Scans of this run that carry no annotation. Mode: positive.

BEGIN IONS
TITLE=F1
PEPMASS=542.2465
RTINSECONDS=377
258.1155 100
104.1075 25
280.0838 8
285.1083 8
280.1214 4
281.0983 4
284.0818 4
284.1055 4
284.1197 4
311.1163 4
465.1085 4
524.1978 4
524.2235 4
END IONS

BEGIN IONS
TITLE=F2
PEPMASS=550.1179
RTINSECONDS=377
280.0862 100
258.1110 31
104.1075 25
221.0267 21
221.0121 12
550.1105 12
97.0245 4
104.1189 4
112.0504 4
220.9974 4
221.0852 4
249.0376 4
377.0995 4
506.1017 4
506.1238 4
END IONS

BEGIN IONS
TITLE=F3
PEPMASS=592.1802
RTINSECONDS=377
280.0932 100
221.0225 22
258.1087 22
258.1155 22
104.1003 11
220.9995 6
335.0700 6
END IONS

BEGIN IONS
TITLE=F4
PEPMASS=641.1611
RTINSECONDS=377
384.0736 100
545.1942 52
280.0909 26
324.9892 14
325.0095 14
427.0361 14
486.0902 14
641.1705 14
280.1073 10
369.1978 10
545.2270 9
86.0937 5
104.1046 5
351.0603 5
383.0580 5
427.0042 5
545.2466 5
605.1379 5
END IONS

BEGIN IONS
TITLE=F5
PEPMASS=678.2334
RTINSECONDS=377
280.0909 100
421.1328 100
537.1948 80
104.1003 40
361.2168 40
456.0552 40
456.0672 40
104.1060 20
220.9912 20
258.1065 20
280.1143 20
302.0766 20
501.9688 20
543.4795 20
545.1483 20
545.1810 20
END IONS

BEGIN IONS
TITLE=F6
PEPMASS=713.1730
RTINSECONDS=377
456.0973 100
280.0814 80
361.2114 80
537.1851 80
104.1103 60
537.2242 60
537.2111 40
296.0548 20
421.1270 20
545.1450 20
END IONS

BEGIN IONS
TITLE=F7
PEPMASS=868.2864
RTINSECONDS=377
611.1607 100
611.1434 75
361.1954 50
537.1688 50
537.1948 50
537.2274 50
611.1295 50
611.2094 50
280.0838 25
865.6459 25
END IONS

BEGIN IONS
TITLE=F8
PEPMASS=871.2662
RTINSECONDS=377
614.1833 100
280.1003 60
104.1046 40
280.0767 40
537.1655 40
537.1884 40
538.2115 40
614.1450 40
868.2608 20
END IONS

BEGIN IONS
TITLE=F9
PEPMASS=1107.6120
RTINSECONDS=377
1107.6128 100
871.3193 6
850.3218 3
871.2944 3
1104.1594 3
END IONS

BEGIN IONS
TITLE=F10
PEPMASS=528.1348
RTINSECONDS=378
280.0909 100
221.0204 20
104.1003 8
104.1103 6
END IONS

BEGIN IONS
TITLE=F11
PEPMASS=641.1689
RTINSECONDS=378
384.0681 100
104.1032 48
545.1745 41
280.1049 35
280.0791 21
324.9968 16
486.0964 16
486.1150 16
325.0069 11
605.1310 11
605.1517 11
86.0924 5
383.0470 5
383.0855 5
427.0071 5
427.0390 5
485.1055 5
545.1285 5
605.1068 5
END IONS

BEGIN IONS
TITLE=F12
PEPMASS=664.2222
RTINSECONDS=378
280.0932 100
537.1851 90
537.2111 56
407.1210 45
456.0852 34
104.1103 23
296.0790 23
407.0870 23
456.0492 23
545.1614 23
207.2086 11
361.2061 11
END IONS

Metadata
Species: Homo sapiens
Instrument: ABI Sciex 6600 TripleTOF
Run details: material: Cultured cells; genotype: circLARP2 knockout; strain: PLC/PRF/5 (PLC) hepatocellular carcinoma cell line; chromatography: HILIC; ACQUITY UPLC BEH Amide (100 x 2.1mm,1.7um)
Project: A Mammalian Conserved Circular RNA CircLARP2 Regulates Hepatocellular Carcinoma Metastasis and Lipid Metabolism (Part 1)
